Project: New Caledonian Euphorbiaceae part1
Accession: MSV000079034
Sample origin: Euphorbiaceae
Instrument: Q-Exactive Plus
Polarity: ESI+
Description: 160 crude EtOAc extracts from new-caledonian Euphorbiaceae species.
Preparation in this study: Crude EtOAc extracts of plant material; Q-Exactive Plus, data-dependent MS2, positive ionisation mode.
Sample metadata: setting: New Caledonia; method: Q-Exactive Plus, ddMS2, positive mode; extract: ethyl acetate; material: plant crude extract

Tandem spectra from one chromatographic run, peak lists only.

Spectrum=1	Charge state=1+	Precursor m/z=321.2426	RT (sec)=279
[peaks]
69.0706; 22 / 95.0861; 35 / 109.1016; 24 / 131.0860; 21 / 133.1012; 19 / 143.0856; 22 /
145.1013; 23 / 153.1276; 46 / 171.1170; 29 / 175.1120; 36 / 183.1171; 24 / 187.1117; 23 /
227.1794; 43 / 239.1793; 21 / 257.1905; 26 / 267.2113; 40 / 285.2215; 100 / 303.2328; 24

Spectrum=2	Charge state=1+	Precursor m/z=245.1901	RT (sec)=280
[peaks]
81.0705; 20 / 93.0704; 17 / 95.0860; 22 / 105.0703; 15 / 119.0861; 14 / 131.0858; 19 /
133.1014; 21 / 135.1169; 19 / 143.0857; 20 / 145.1013; 31 / 147.1169; 27 / 157.1013; 12 /
159.1170; 14 / 171.1170; 29 / 185.1327; 32 / 199.1483; 37 / 227.1796; 100 / 245.1904; 61

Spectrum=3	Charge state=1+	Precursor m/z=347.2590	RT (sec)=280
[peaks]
81.0705; 57 / 93.0704; 38 / 95.0860; 65 / 107.0858; 75 / 109.1016; 51 / 119.0857; 43 /
121.1015; 60 / 123.1170; 40 / 133.1015; 44 / 135.1170; 42 / 145.1011; 36 / 147.1168; 40 /
159.1168; 37 / 161.1323; 73 / 163.1482; 42 / 213.1634; 36 / 269.2262; 100 / 347.2575; 49

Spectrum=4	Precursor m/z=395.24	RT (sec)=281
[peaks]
81.0703; 4 / 95.0860; 4 / 98.0968; 100 / 99.1001; 3 / 109.1015; 3 / 182.1539; 16 /
195.0991; 12 / 311.1169; 56 / 312.1205; 6 / 335.2188; 5 / 395.2404; 40

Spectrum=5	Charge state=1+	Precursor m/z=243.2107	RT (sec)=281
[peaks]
81.0703; 22 / 93.0703; 12 / 95.0859; 30 / 105.0701; 18 / 107.0858; 18 / 109.1014; 16 /
119.0856; 20 / 121.1013; 18 / 133.1011; 23 / 135.1168; 21 / 145.1011; 16 / 147.1168; 27 /
149.1324; 12 / 159.1166; 19 / 161.1324; 21 / 173.1324; 28 / 187.1481; 30 / 243.2106; 100

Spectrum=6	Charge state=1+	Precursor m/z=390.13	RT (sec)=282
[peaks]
149.0231; 2 / 227.0547; 3 / 327.0857; 3 / 328.0930; 7 / 329.0976; 2 / 341.0652; 35 /
342.0686; 11 / 343.0796; 2 / 356.0887; 10 / 357.0925; 4 / 359.0757; 100 / 360.0791; 32 /
361.0815; 3 / 373.0910; 5 / 374.0987; 17 / 375.1025; 7 / 390.1260; 18

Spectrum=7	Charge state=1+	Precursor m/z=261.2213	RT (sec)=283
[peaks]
81.0703; 30 / 93.0702; 14 / 95.0859; 100 / 97.1013; 23 / 107.0858; 22 / 109.1014; 60 /
119.0856; 14 / 121.1015; 17 / 123.1169; 19 / 133.1012; 27 / 135.1170; 15 / 147.1167; 21 /
151.1115; 30 / 159.1171; 15 / 161.1327; 15 / 173.1323; 15 / 243.2106; 28 / 261.2208; 72

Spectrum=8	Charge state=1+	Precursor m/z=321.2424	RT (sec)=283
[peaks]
95.0860; 33 / 105.0702; 19 / 109.1014; 25 / 131.0857; 22 / 143.0854; 20 / 145.1013; 29 /
153.1272; 46 / 171.1165; 22 / 175.1118; 41 / 175.1478; 27 / 183.1166; 21 / 211.1481; 21 /
227.1790; 48 / 239.1797; 24 / 257.1894; 21 / 267.2106; 45 / 285.2210; 100 / 303.2313; 31

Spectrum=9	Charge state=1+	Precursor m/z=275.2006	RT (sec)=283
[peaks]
67.0547; 36 / 81.0704; 49 / 91.0546; 48 / 93.0702; 37 / 95.0858; 58 / 105.0702; 82 /
107.0858; 49 / 109.1010; 37 / 119.0858; 73 / 121.1012; 35 / 131.0853; 34 / 133.1011; 100 /
145.1010; 44 / 147.1167; 78 / 159.1166; 44 / 217.0257; 40 / 226.0307; 74 / 275.2009; 86

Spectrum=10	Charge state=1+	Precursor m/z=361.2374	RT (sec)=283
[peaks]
69.0704; 42 / 81.0703; 35 / 93.0701; 40 / 95.0859; 63 / 107.0858; 49 / 109.1013; 67 /
119.0856; 35 / 121.1013; 44 / 131.0856; 35 / 133.1011; 40 / 137.0960; 53 / 147.1170; 34 /
149.0957; 34 / 255.2103; 58 / 273.2218; 41 / 283.2059; 95 / 301.2161; 100 / 361.2354; 42

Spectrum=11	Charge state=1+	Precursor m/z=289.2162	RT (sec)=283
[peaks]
81.0704; 13 / 95.0859; 30 / 107.0857; 10 / 109.1014; 15 / 121.1013; 17 / 133.1012; 15 /
135.1168; 19 / 147.1168; 36 / 149.1324; 15 / 159.1168; 13 / 161.1324; 18 / 173.1324; 32 /
187.1480; 17 / 193.1223; 14 / 219.1378; 22 / 243.2106; 100 / 244.2141; 10 / 289.2159; 23

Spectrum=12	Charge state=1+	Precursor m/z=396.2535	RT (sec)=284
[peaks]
81.0702; 1 / 95.0858; 1 / 96.0810; 1 / 98.0967; 5 / 99.1000; 1 / 122.0965; 2 /
124.1121; 24 / 125.1149; 1 / 182.1539; 1 / 199.0754; 2 / 201.0911; 1 / 255.1377; 21 /
256.1413; 2 / 311.1171; 2 / 312.1192; 1 / 340.1902; 3 / 381.2293; 1 / 396.2532; 100

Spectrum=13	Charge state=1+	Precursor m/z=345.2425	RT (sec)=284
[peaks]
93.0703; 29 / 95.0858; 38 / 105.0701; 27 / 107.0857; 65 / 109.1015; 29 / 119.0856; 32 /
121.1012; 79 / 133.1011; 66 / 135.1168; 20 / 145.1010; 20 / 147.1167; 42 / 159.1166; 27 /
161.1325; 25 / 173.1322; 22 / 177.1272; 43 / 267.2102; 33 / 285.2208; 60 / 345.2416; 100

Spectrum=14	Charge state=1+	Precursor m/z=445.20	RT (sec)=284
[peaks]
98.9615; 7 / 116.9721; 100 / 247.0621; 4 / 261.0779; 5 / 267.0891; 7 / 283.0989; 13 /
297.1148; 3 / 301.1093; 12 / 302.1159; 3 / 313.1095; 4 / 315.1245; 8 / 317.1404; 12 /
319.1202; 4 / 333.1356; 7 / 335.1515; 12 / 358.1674; 6 / 421.1859; 7 / 422.1846; 12

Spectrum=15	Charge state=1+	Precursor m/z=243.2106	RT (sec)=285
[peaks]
81.0702; 20 / 95.0857; 28 / 105.0701; 13 / 107.0856; 15 / 109.1012; 15 / 119.0855; 14 /
121.1011; 17 / 133.1009; 23 / 135.1166; 21 / 145.1009; 14 / 147.1165; 31 / 149.1322; 15 /
159.1165; 22 / 161.1321; 20 / 173.1321; 34 / 187.1478; 29 / 201.1636; 11 / 243.2103; 100

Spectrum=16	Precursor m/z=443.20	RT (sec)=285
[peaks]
95.0857; 5 / 121.1012; 3 / 142.9382; 3 / 177.0358; 4 / 279.0826; 4 / 293.0982; 7 /
295.1139; 14 / 297.1288; 7 / 341.1187; 5 / 343.1343; 6 / 361.1453; 8 / 384.1619; 4 /
402.1717; 37 / 403.1718; 5 / 419.1862; 3 / 420.1825; 100 / 421.1854; 17 / 443.1966; 7

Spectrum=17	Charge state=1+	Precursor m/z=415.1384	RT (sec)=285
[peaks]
119.0856; 4 / 133.0646; 5 / 161.0598; 11 / 165.0545; 58 / 166.0582; 8 / 178.0620; 8 /
179.0335; 9 / 191.0700; 7 / 203.0696; 9 / 215.0703; 5 / 311.0555; 10 / 321.1120; 5 /
326.0782; 100 / 327.0815; 13 / 339.0867; 16 / 348.0998; 6 / 349.1062; 5 / 396.2506; 4

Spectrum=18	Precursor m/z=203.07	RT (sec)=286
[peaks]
81.0703; 9 / 95.0858; 22 / 105.0701; 10 / 107.0858; 10 / 109.1014; 12 / 115.0542; 9 /
117.0700; 27 / 119.0856; 10 / 121.1014; 8 / 133.1010; 12 / 145.0646; 67 / 147.1166; 24 /
155.0601; 10 / 161.1323; 8 / 172.0519; 7 / 173.0596; 99 / 188.0465; 29 / 203.0701; 100

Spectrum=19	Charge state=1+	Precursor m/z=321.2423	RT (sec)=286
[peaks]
64.0152; 20 / 69.0704; 22 / 81.0703; 21 / 93.0701; 20 / 95.0858; 32 / 109.1012; 26 /
123.1168; 31 / 133.1012; 17 / 145.1005; 19 / 151.1116; 100 / 153.1270; 25 / 171.1162; 18 /
175.1118; 20 / 227.1792; 30 / 267.2104; 29 / 285.2207; 70 / 303.2314; 18 / 321.2417; 81

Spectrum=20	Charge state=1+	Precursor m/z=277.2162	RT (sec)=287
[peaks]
67.0548; 6 / 69.0704; 5 / 81.0703; 11 / 93.0702; 12 / 95.0859; 10 / 97.0650; 5 /
105.0700; 5 / 107.0858; 8 / 109.1012; 8 / 121.0651; 5 / 121.1013; 6 / 123.1168; 24 /
135.1167; 6 / 137.0959; 8 / 151.1116; 90 / 152.1152; 6 / 259.2053; 16 / 277.2158; 100

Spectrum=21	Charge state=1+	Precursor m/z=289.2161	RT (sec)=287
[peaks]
81.0703; 11 / 83.0860; 8 / 95.0859; 29 / 107.0857; 11 / 109.1015; 15 / 121.1011; 15 /
133.1012; 14 / 135.1169; 20 / 147.1167; 36 / 149.1323; 15 / 159.1168; 14 / 161.1323; 18 /
173.1325; 30 / 187.1479; 16 / 193.1223; 13 / 219.1379; 18 / 243.2106; 100 / 289.2158; 23

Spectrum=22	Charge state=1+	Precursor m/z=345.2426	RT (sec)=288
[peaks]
81.0702; 23 / 93.0701; 25 / 95.0858; 36 / 105.0700; 22 / 107.0857; 54 / 109.1014; 32 /
119.0856; 26 / 121.1013; 59 / 133.1010; 54 / 145.1012; 22 / 147.1167; 40 / 177.1272; 47 /
187.1481; 24 / 201.1637; 54 / 267.2118; 25 / 285.2208; 56 / 303.2324; 26 / 345.2416; 100

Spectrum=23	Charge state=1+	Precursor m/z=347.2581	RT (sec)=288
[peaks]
69.0704; 50 / 81.0703; 100 / 93.0701; 42 / 95.0858; 90 / 107.0858; 63 / 109.1013; 74 /
119.0856; 35 / 121.1012; 62 / 133.1010; 39 / 135.1166; 65 / 147.1165; 65 / 159.1165; 41 /
161.1322; 53 / 173.1322; 45 / 187.1479; 47 / 212.1754; 47 / 269.2258; 61 / 287.2363; 35

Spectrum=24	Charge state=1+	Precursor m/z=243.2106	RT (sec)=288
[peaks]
81.0703; 19 / 95.0858; 29 / 105.0700; 14 / 107.0856; 13 / 109.1013; 16 / 119.0856; 15 /
121.1011; 16 / 133.1010; 22 / 135.1166; 19 / 145.1010; 15 / 147.1166; 31 / 149.1322; 12 /
159.1166; 21 / 161.1322; 21 / 173.1322; 33 / 187.1478; 27 / 201.1633; 10 / 243.2104; 100

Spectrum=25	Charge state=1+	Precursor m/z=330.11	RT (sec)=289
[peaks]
268.0727; 6 / 284.0674; 2 / 285.0752; 22 / 286.0790; 6 / 296.0677; 10 / 297.0704; 4 /
299.0558; 3 / 300.0617; 4 / 313.0702; 100 / 314.0764; 77 / 315.0811; 20

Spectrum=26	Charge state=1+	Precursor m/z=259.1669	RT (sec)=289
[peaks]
81.0700; 13 / 93.0699; 12 / 95.0858; 21 / 105.0699; 12 / 107.0857; 18 / 109.1013; 10 /
121.1012; 11 / 133.1009; 11 / 135.1163; 11 / 145.1010; 14 / 147.1163; 10 / 157.1010; 10 /
159.1165; 18 / 199.1476; 10 / 201.1633; 12 / 207.8752; 14 / 241.1954; 16 / 259.1673; 100

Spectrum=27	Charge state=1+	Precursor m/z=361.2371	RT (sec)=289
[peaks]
60.0563; 25 / 69.0704; 15 / 81.0704; 24 / 83.0495; 12 / 93.0703; 24 / 95.0859; 27 /
107.0858; 24 / 109.0651; 27 / 109.1014; 11 / 121.1013; 20 / 133.1010; 9 / 135.1165; 15 /
149.0958; 12 / 151.1115; 10 / 189.1276; 12 / 194.1655; 10 / 301.2159; 100 / 361.2340; 23

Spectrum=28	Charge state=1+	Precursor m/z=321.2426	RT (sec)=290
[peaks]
69.0705; 27 / 81.0703; 30 / 93.0704; 22 / 95.0859; 45 / 107.0855; 20 / 109.1015; 33 /
119.0856; 20 / 131.0854; 25 / 133.1013; 27 / 143.0855; 19 / 145.1011; 32 / 153.1274; 26 /
171.1167; 26 / 175.1117; 24 / 227.1789; 39 / 267.2108; 33 / 285.2210; 100 / 303.2306; 33

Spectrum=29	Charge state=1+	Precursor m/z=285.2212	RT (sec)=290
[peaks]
81.0703; 21 / 93.0702; 20 / 95.0859; 30 / 107.0859; 24 / 109.1014; 37 / 119.0857; 23 /
121.1012; 20 / 133.1011; 20 / 137.0961; 21 / 145.1012; 30 / 147.1168; 20 / 159.1167; 23 /
177.1273; 20 / 187.1479; 20 / 201.1637; 31 / 227.1790; 27 / 267.2105; 39 / 285.2210; 100

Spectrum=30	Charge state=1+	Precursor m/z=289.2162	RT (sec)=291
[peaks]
63.9227; 17 / 81.0703; 18 / 93.0702; 15 / 95.0859; 36 / 107.0858; 20 / 109.1014; 24 /
121.1013; 23 / 133.1013; 19 / 135.1169; 25 / 147.1167; 38 / 149.1326; 18 / 159.1170; 15 /
161.1325; 24 / 173.1323; 37 / 187.1479; 20 / 219.1379; 25 / 243.2107; 100 / 289.2158; 31

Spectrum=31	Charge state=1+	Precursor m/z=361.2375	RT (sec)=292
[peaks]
81.0704; 38 / 95.0860; 63 / 107.0859; 34 / 109.1015; 45 / 119.0857; 26 / 121.1014; 27 /
133.1014; 26 / 137.0961; 31 / 145.1008; 28 / 149.0960; 32 / 159.1169; 26 / 177.1273; 39 /
199.1479; 36 / 255.2108; 50 / 283.2054; 94 / 301.2161; 100 / 319.2263; 63 / 361.2358; 47

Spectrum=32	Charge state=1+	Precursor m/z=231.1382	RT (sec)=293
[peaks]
143.0857; 4 / 157.1013; 9 / 159.0805; 4 / 160.0883; 6 / 161.0962; 4 / 170.1090; 3 /
171.0810; 3 / 171.1169; 4 / 172.0887; 3 / 185.0975; 3 / 185.1325; 28 / 186.1357; 3 /
195.1171; 5 / 198.1040; 33 / 199.1080; 4 / 213.1274; 100 / 214.1306; 10 / 231.1380; 7

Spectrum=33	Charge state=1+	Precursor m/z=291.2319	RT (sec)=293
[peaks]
81.0703; 40 / 95.0858; 67 / 107.0858; 19 / 109.1013; 39 / 121.1012; 31 / 123.1169; 29 /
133.1011; 20 / 135.1167; 27 / 137.1323; 20 / 147.1163; 19 / 149.1323; 32 / 161.1326; 15 /
163.1475; 11 / 175.1479; 18 / 189.1639; 17 / 244.2142; 11 / 245.2261; 100 / 246.2298; 12

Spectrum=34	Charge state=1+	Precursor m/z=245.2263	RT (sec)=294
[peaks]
69.0704; 27 / 81.0703; 65 / 93.0701; 29 / 95.0858; 86 / 97.1015; 44 / 107.0857; 58 /
109.1013; 59 / 121.1012; 58 / 123.1169; 46 / 133.1010; 23 / 135.1167; 65 / 147.1167; 22 /
149.1323; 100 / 161.1323; 40 / 163.1480; 74 / 175.1481; 55 / 189.1636; 59 / 245.2261; 72

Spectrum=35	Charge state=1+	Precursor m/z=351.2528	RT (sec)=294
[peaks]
67.0548; 38 / 79.0547; 41 / 81.0703; 55 / 91.0545; 28 / 93.0701; 72 / 95.0858; 45 /
105.0700; 52 / 107.0857; 56 / 119.0855; 67 / 121.1011; 53 / 133.1011; 76 / 135.1167; 65 /
145.1010; 37 / 147.1166; 78 / 149.1322; 40 / 159.1165; 37 / 161.1322; 44 / 259.2053; 100

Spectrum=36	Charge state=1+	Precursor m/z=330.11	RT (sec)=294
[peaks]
121.0648; 4 / 134.0724; 6 / 268.0725; 3 / 285.0751; 31 / 286.0789; 10 / 296.0677; 4 /
297.0746; 6 / 300.0614; 3 / 313.0701; 38 / 314.0775; 100 / 315.0812; 34 / 316.0845; 2

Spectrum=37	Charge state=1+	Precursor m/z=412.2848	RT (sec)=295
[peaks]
67.0547; 1 / 81.0703; 3 / 93.0704; 2 / 95.0857; 5 / 97.1014; 1 / 107.0856; 2 /
109.1014; 3 / 121.1011; 3 / 123.1168; 5 / 124.0393; 44 / 125.0426; 1 / 133.1012; 2 /
135.1165; 3 / 147.1168; 2 / 149.1324; 3 / 161.0595; 1 / 163.1481; 1 / 412.2844; 100

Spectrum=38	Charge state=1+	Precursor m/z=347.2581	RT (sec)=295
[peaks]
81.0703; 51 / 93.0703; 44 / 95.0858; 89 / 107.0858; 66 / 109.1014; 64 / 119.0856; 43 /
121.1012; 54 / 123.1168; 43 / 133.1012; 37 / 135.1167; 44 / 145.1010; 40 / 147.1168; 45 /
159.1168; 53 / 161.1324; 44 / 173.1324; 38 / 187.1481; 41 / 199.1479; 58 / 269.2261; 100

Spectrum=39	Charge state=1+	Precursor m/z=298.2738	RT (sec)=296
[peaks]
55.0548; 24 / 57.0705; 18 / 67.0547; 61 / 69.0704; 53 / 79.0546; 24 / 81.0703; 77 /
82.0655; 23 / 83.0860; 30 / 91.0546; 22 / 93.0702; 41 / 95.0859; 68 / 97.1014; 24 /
107.0859; 19 / 109.1012; 36 / 121.1011; 20 / 250.2525; 39 / 262.2522; 22 / 280.2629; 100

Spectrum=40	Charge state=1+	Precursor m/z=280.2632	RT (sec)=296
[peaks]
55.0549; 26 / 56.0501; 25 / 57.0705; 17 / 67.0548; 76 / 69.0704; 48 / 79.0547; 30 /
81.0703; 100 / 82.0655; 21 / 83.0859; 29 / 91.0545; 18 / 93.0702; 37 / 95.0858; 87 /
107.0857; 25 / 109.1013; 37 / 121.1012; 25 / 250.2527; 26 / 262.2524; 17 / 280.2631; 89

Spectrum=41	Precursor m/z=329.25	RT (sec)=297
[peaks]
81.0703; 3 / 95.0859; 4 / 109.1014; 4 / 145.1009; 3 / 159.1166; 4 / 161.1322; 4 /
173.1331; 5 / 185.1324; 4 / 199.1481; 5 / 213.1636; 3 / 269.2262; 8 / 285.0753; 28 /
286.0804; 3 / 296.0676; 4 / 297.0748; 5 / 313.0702; 35 / 314.0780; 100 / 315.0807; 10

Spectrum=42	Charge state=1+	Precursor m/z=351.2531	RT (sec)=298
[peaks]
67.0548; 36 / 79.0547; 39 / 81.0703; 56 / 91.0545; 35 / 93.0702; 62 / 95.0858; 46 /
105.0700; 57 / 107.0857; 58 / 119.0856; 71 / 121.1012; 68 / 133.1011; 76 / 135.1167; 69 /
145.1010; 39 / 147.1167; 98 / 149.1323; 40 / 159.1167; 42 / 161.1323; 65 / 259.2055; 100

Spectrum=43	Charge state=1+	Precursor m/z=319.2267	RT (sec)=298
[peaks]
81.0704; 22 / 93.0703; 17 / 95.0858; 23 / 107.0855; 21 / 109.1015; 18 / 119.0856; 19 /
121.1014; 18 / 133.1010; 18 / 137.0959; 100 / 145.1007; 19 / 159.1165; 16 / 189.1642; 16 /
199.1483; 17 / 243.1739; 16 / 261.1842; 28 / 283.2046; 17 / 301.2163; 36 / 319.2246; 15

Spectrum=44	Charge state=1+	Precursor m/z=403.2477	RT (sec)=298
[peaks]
64.0886; 22 / 81.0703; 15 / 91.0546; 24 / 95.0859; 19 / 101.0235; 20 / 105.0701; 27 /
107.0855; 13 / 109.1013; 26 / 119.0856; 44 / 121.1012; 13 / 123.1169; 50 / 133.1011; 100 /
137.0961; 34 / 161.0957; 18 / 177.1271; 12 / 179.1061; 15 / 229.1587; 51 / 285.2214; 30

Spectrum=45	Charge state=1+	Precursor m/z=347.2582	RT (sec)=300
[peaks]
69.0704; 47 / 72.0562; 59 / 81.0703; 93 / 93.0703; 39 / 95.0859; 76 / 107.0858; 56 /
109.1014; 60 / 119.0856; 40 / 121.1014; 48 / 123.1167; 43 / 133.1010; 40 / 135.1167; 53 /
139.1115; 41 / 149.1324; 40 / 151.1116; 42 / 159.1169; 47 / 173.1324; 48 / 269.2258; 100

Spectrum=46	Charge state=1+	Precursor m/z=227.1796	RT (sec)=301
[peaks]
81.0704; 7 / 93.0703; 7 / 95.0860; 8 / 105.0701; 8 / 107.0857; 11 / 119.0856; 15 /
121.1012; 7 / 129.0700; 8 / 131.0855; 8 / 133.1011; 12 / 143.0854; 19 / 145.1011; 12 /
157.1011; 29 / 159.1167; 8 / 171.1167; 40 / 185.1324; 32 / 199.1481; 10 / 227.1792; 100

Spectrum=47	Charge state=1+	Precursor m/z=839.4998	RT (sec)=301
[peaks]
309.1907; 3 / 472.2899; 3 / 518.2950; 43 / 519.3000; 7 / 522.3274; 2 / 573.3374; 9 /
585.3411; 1 / 601.3318; 11 / 602.3362; 2 / 627.3815; 5 / 632.3748; 19 / 633.3799; 3 /
645.3964; 12 / 712.4351; 11 / 756.4713; 1 / 811.5048; 24 / 812.5085; 8 / 839.4998; 100

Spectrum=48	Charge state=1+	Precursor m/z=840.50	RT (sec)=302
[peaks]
472.2892; 5 / 518.2949; 65 / 519.2979; 29 / 573.3356; 14 / 574.3425; 6 / 601.3312; 16 /
602.3356; 8 / 627.3848; 8 / 628.3834; 6 / 632.3741; 27 / 633.3765; 17 / 645.3947; 13 /
646.3981; 5 / 712.4376; 10 / 713.4394; 8 / 811.5041; 30 / 812.5093; 18 / 840.5024; 100

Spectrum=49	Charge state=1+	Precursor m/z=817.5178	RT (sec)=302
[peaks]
84.0810; 2 / 100.1123; 100 / 101.1155; 3 / 128.1070; 4 / 129.0657; 3 / 156.1017; 3 /
225.1230; 2 / 256.1653; 11 / 308.1964; 11 / 336.1913; 7 / 407.2655; 12 / 435.2576; 4 /
436.2572; 2

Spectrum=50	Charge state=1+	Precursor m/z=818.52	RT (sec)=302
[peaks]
84.0809; 2 / 100.1124; 100 / 101.1156; 7 / 128.1071; 4 / 129.0660; 3 / 156.1016; 3 /
225.1234; 2 / 256.1655; 11 / 308.1966; 11 / 309.1992; 3 / 336.1913; 6 / 407.2654; 10 /
408.2686; 3 / 435.2578; 3 / 436.2595; 2

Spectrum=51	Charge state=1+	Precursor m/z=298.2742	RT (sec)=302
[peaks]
55.0550; 33 / 67.0548; 61 / 69.0705; 61 / 79.0547; 37 / 81.0704; 74 / 82.0657; 23 /
83.0860; 35 / 91.0546; 22 / 93.0702; 39 / 95.0859; 70 / 97.1016; 28 / 107.0858; 23 /
109.1015; 31 / 119.0857; 23 / 121.1013; 25 / 250.2529; 41 / 262.2518; 26 / 280.2632; 100

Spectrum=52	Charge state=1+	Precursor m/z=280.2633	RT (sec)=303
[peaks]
55.0549; 29 / 56.0502; 23 / 57.0706; 17 / 67.0548; 56 / 69.0704; 44 / 79.0547; 27 /
81.0703; 68 / 82.0656; 20 / 83.0860; 35 / 91.0546; 16 / 93.0702; 30 / 95.0858; 62 /
97.1015; 20 / 109.1013; 27 / 121.1011; 18 / 250.2524; 26 / 262.2528; 18 / 280.2632; 100

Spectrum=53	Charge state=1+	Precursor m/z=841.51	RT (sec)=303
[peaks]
518.2945; 38 / 519.2980; 59 / 520.3000; 16 / 573.3363; 7 / 574.3400; 14 / 601.3270; 8 /
602.3340; 16 / 628.3847; 9 / 632.3753; 11 / 633.3765; 26 / 634.3785; 12 / 646.3972; 18 /
647.4017; 6 / 713.4393; 15 / 714.4409; 6 / 812.5077; 39 / 813.5107; 20 / 841.5055; 100

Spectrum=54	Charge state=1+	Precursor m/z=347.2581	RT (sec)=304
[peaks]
69.0704; 53 / 81.0703; 87 / 93.0702; 51 / 95.0859; 74 / 107.0857; 69 / 109.1014; 62 /
119.0858; 44 / 121.1012; 53 / 123.1168; 49 / 133.1013; 48 / 135.1167; 56 / 139.1117; 38 /
147.1166; 37 / 149.1326; 42 / 151.1118; 39 / 159.1164; 61 / 173.1325; 56 / 269.2263; 100

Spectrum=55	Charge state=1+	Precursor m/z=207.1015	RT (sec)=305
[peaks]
91.0545; 3 / 93.0702; 6 / 109.0650; 4 / 115.9642; 17 / 121.0649; 100 / 122.0682; 6 /
133.9747; 4 / 135.0806; 4 / 137.0595; 3 / 163.1116; 34 / 164.1150; 2 / 165.0545; 13 /
189.0907; 7 / 207.1013; 17

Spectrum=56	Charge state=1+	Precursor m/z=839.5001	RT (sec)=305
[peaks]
472.2916; 4 / 518.2949; 43 / 518.3698; 2 / 519.2974; 6 / 561.3332; 2 / 573.3364; 11 /
601.3301; 12 / 602.3433; 2 / 627.3888; 5 / 628.3849; 2 / 632.3746; 21 / 633.3759; 2 /
645.3950; 13 / 712.4398; 11 / 713.4447; 2 / 811.5029; 26 / 812.5095; 9 / 839.4994; 100

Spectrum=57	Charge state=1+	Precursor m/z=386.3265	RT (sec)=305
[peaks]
67.0548; 5 / 69.0704; 4 / 81.0703; 6 / 83.0860; 4 / 84.0812; 14 / 86.0605; 8 /
86.0966; 4 / 88.0760; 7 / 95.0858; 7 / 96.0811; 8 / 100.0757; 6 / 112.0758; 35 /
114.0915; 51 / 126.0914; 7 / 130.0862; 100 / 332.2948; 6 / 350.3054; 12 / 368.3156; 26

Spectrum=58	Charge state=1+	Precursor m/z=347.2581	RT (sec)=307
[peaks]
69.0705; 34 / 81.0703; 73 / 95.0859; 77 / 107.0857; 51 / 109.1015; 49 / 119.0855; 38 /
121.1012; 41 / 123.1169; 39 / 133.1011; 33 / 135.1167; 46 / 145.1011; 38 / 147.1167; 40 /
159.1167; 38 / 161.1323; 34 / 173.1321; 41 / 199.1478; 53 / 212.1758; 33 / 269.2259; 100

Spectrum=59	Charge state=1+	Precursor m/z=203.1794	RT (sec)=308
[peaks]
67.0548; 8 / 69.0704; 9 / 81.0703; 31 / 93.0701; 16 / 95.0858; 54 / 105.0700; 26 /
107.0857; 36 / 109.1013; 42 / 119.0855; 24 / 121.1012; 27 / 123.1168; 10 / 133.1010; 35 /
147.1166; 69 / 161.0958; 11 / 161.1322; 21 / 175.1478; 8 / 189.1271; 13 / 203.1792; 100

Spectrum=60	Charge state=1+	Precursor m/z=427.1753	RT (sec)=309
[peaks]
138.0548; 10 / 177.0909; 26 / 187.0751; 11 / 188.0832; 10 / 205.0858; 22 / 307.0961; 11 /
309.1119; 23 / 345.1483; 11 / 349.1062; 7 / 363.1588; 100 / 364.1623; 15 / 365.1745; 38 /
373.1432; 15 / 381.1696; 35 / 391.1537; 68 / 392.1573; 9 / 409.1643; 58 / 410.1666; 9
